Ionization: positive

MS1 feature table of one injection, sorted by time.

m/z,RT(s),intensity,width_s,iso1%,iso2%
579.545,852,6.1e0,5,-,-
245.876,853,2.0e1,4,-,-
576.500,853,1.5e1,8,-,-
125.979,854,1.1e1,5,-,-
100.964,854,9.7e0,3,-,-
552.517,854,8.3e0,4,-,-
592.527,854,9.1e0,6,-,-
496.458,854,6.1e0,4,-,-
165.989,855,2.2e1,15,-,-
634.576,855,8.1e0,4,-,-
102.128,855,1.0e1,3,-,-
115.972,856,2.5e1,4,-,-
531.364,856,1.7e1,5,-,-
480.417,856,1.4e1,4,-,-
229.138,856,6.1e0,4,-,-
182.966,856,3.9e1,7,-,-
113.020,856,3.4e1,13,-,-
241.882,856,1.9e1,7,-,-
114.021,856,1.2e1,4,-,-
101.017,856,1.0e1,4,-,-
454.414,856,8.0e0,6,-,-
558.467,856,7.1e0,4,-,-
578.515,857,1.2e1,5,-,-
117.967,857,1.2e1,5,-,-
146.965,857,9.1e0,5,-,-
293.873,857,8.4e0,5,-,-
588.525,857,7.1e0,4,-,-
760.457,857,6.1e0,4,-,-
115.968,857,3.4e1,8,-,-
100.016,857,1.8e1,6,-,-
551.509,857,8.6e0,10,-,-
636.594,858,8.9e0,4,-,-
522.471,858,7.1e0,2,-,-
660.590,858,9.1e0,7,-,-
927.155,858,8.1e0,7,-,-
285.908,858,6.8e0,5,-,-
530.461,859,6.1e0,5,-,-
185.985,859,5.5e0,4,-,-
112.520,860,3.7e1,9,-,-
158.961,860,1.6e1,9,-,-
568.527,860,1.3e1,5,-,-
584.398,860,9.1e0,3,-,-
101.969,860,8.8e0,8,-,-
243.882,860,5.2e1,13,-,-
564.518,860,1.2e1,5,-,-
567.560,860,7.1e0,2,-,-
101.516,861,1.3e1,7,-,-
112.523,861,4.1e1,4,-,-
114.015,861,1.2e1,4,-,-
610.595,861,7.6e0,5,-,-
619.559,861,7.1e0,4,-,-
293.884,861,6.9e0,5,-,-
476.403,861,6.1e0,5,-,-
563.481,862,7.1e0,5,-,-
141.985,862,5.0e1,12,-,-
548.481,862,9.1e0,4,-,-
668.553,862,6.1e0,3,-,-
144.982,863,2.2e1,4,-,-
114.020,863,1.2e1,5,-,-
632.559,863,1.3e1,4,-,-
355.270,863,1.2e1,2,-,-
100.966,863,9.1e0,3,-,-
650.604,863,8.1e0,4,-,-
664.621,864,1.0e1,5,-,-
507.452,864,9.1e0,3,-,-
115.971,865,2.8e1,5,-,-
145.959,865,2.3e1,6,-,-
284.899,865,2.3e1,7,-,-
602.521,865,1.1e1,6,-,-
565.521,865,8.1e0,5,-,-
113.519,866,7.1e0,5,-,-
101.075,866,2.6e1,7,-,-
550.495,866,1.8e1,5,-,-
578.521,866,1.5e1,4,-,-
498.464,866,8.1e0,4,-,-
154.971,867,1.0e1,2,-,-
484.440,867,5.6e0,5,-,-
564.529,867,1.1e1,5,-,-
644.559,867,1.0e1,5,-,-
501.319,868,1.4e1,3,-,-
482.430,868,1.2e1,4,-,-
620.582,868,1.2e1,5,-,-
490.410,868,1.1e1,5,-,-
631.568,868,7.1e0,8,-,-
182.962,868,3.1e1,11,-,-
284.904,868,2.6e1,7,-,-
223.983,868,2.3e1,5,-,-
618.537,869,2.0e1,4,-,-
114.017,869,1.5e1,5,-,-
554.538,869,1.4e1,5,-,-
369.172,869,1.4e1,4,-,-
536.486,869,1.3e1,5,-,-
113.523,869,6.1e0,4,-,-
660.604,870,1.0e1,9,-,-
110.024,870,1.8e1,5,-,-
552.521,870,1.6e1,7,-,-
293.866,870,9.1e0,9,-,-
112.521,871,3.7e1,17,-,-
478.414,871,1.1e1,6,-,-
100.960,871,8.1e0,8,-,-
706.643,871,6.1e0,4,-,-
480.423,871,2.7e1,9,-,-
648.592,871,1.5e1,4,-,-
686.605,871,9.2e0,2,-,-
102.136,871,9.1e0,4,-,-
113.019,872,3.8e1,16,-,-
182.966,872,3.4e1,6,-,-
115.969,872,2.9e1,7,-,-
564.517,872,1.6e1,7,-,-
586.501,872,9.8e0,4,-,-
245.876,872,2.7e1,6,-,-
101.074,872,2.3e1,3,-,-
117.966,872,1.0e1,6,-,-
101.966,872,8.1e0,4,-,-
438.371,872,6.1e0,3,-,-
568.549,873,1.8e1,5,-,-
101.514,873,1.3e1,6,-,-
244.872,873,1.3e1,3,-,-
186.979,873,2.6e1,2,-,-
223.986,873,2.4e1,28,-,-
596.569,873,1.8e1,4,-,-
144.982,873,1.6e1,7,-,-
454.414,873,1.2e1,4,-,-
476.395,873,7.1e0,4,-,-
141.987,874,4.5e1,9,-,-
182.963,874,3.0e1,5,-,-
145.961,874,2.4e1,4,-,-
142.989,874,2.0e1,5,-,-
158.964,874,1.3e1,4,-,-
631.568,874,7.1e0,8,-,-
113.524,874,7.1e0,3,-,-
540.151,874,1.7e1,3,-,-
110.021,874,1.5e1,5,-,-
616.527,874,1.3e1,7,-,-
498.462,874,1.2e1,6,-,-
165.994,875,1.7e1,5,-,-
608.556,875,1.4e1,4,-,-
514.506,875,9.1e0,7,-,-
617.548,875,8.1e0,3,-,-
553.531,875,7.1e0,4,-,-
507.245,875,6.1e0,5,-,-
578.136,876,1.1e1,4,-,-
101.510,876,1.6e1,12,-,-
610.582,876,1.3e1,5,-,-
539.508,876,1.0e1,5,-,-
618.558,877,2.0e1,5,-,-
540.527,877,1.7e1,10,-,-
522.477,877,1.6e1,4,-,-
490.416,877,1.5e1,4,-,-
506.435,877,1.4e1,6,-,-
142.993,878,2.5e1,7,-,-
532.457,878,2.1e1,4,-,-
594.553,878,1.7e1,6,-,-
562.512,878,1.5e1,5,-,-
101.014,878,1.0e1,2,-,-
117.961,878,1.0e1,5,-,-
270.090,879,3.9e1,7,-,-
522.467,879,1.4e1,4,-,-
616.535,879,1.1e1,2,-,-
113.517,879,6.1e0,4,-,-
637.250,880,5.3e1,4,-,-
113.017,880,3.2e1,4,-,-
100.017,880,1.9e1,12,-,-
149.024,880,1.1e1,5,-,-
113.970,880,9.1e0,4,-,-
521.443,880,8.1e0,7,-,-
140.998,880,4.2e1,6,-,-
483.244,880,2.4e1,7,-,-
632.565,880,2.2e1,3,-,-
604.547,880,1.8e1,5,-,-
552.509,880,1.7e1,4,-,-
138.978,880,1.6e1,8,-,-
638.596,880,1.5e1,8,-,-
685.102,880,1.4e1,6,-,-
660.587,880,1.0e1,14,-,-
338.322,881,1.0e1,4,-,-
552.500,881,1.9e1,5,-,-
456.430,881,1.0e1,4,-,-
100.957,881,7.1e0,4,-,-
484.231,881,6.1e0,7,-,-
560.475,882,1.4e1,5,-,-
690.642,882,1.1e1,5,-,-
422.337,882,8.1e0,5,-,-
496.451,882,1.9e1,7,-,-
510.463,882,1.9e1,4,-,-
271.091,882,1.8e1,10,-,-
571.439,882,1.7e1,4,-,-
110.024,882,1.3e1,3,-,-
507.418,882,1.1e1,5,-,-
137.970,882,9.1e0,5,-,-
186.978,883,4.0e1,8,-,-
540.162,883,2.6e1,6,-,-
546.457,883,2.1e1,4,-,-
566.529,883,2.1e1,7,-,-
256.912,883,1.2e1,8,-,-
541.162,884,3.0e1,8,-,-
223.990,884,2.5e1,4,-,-
578.524,884,2.4e1,6,-,-
927.170,885,1.1e1,3,-,-
185.985,885,8.1e0,5,-,-
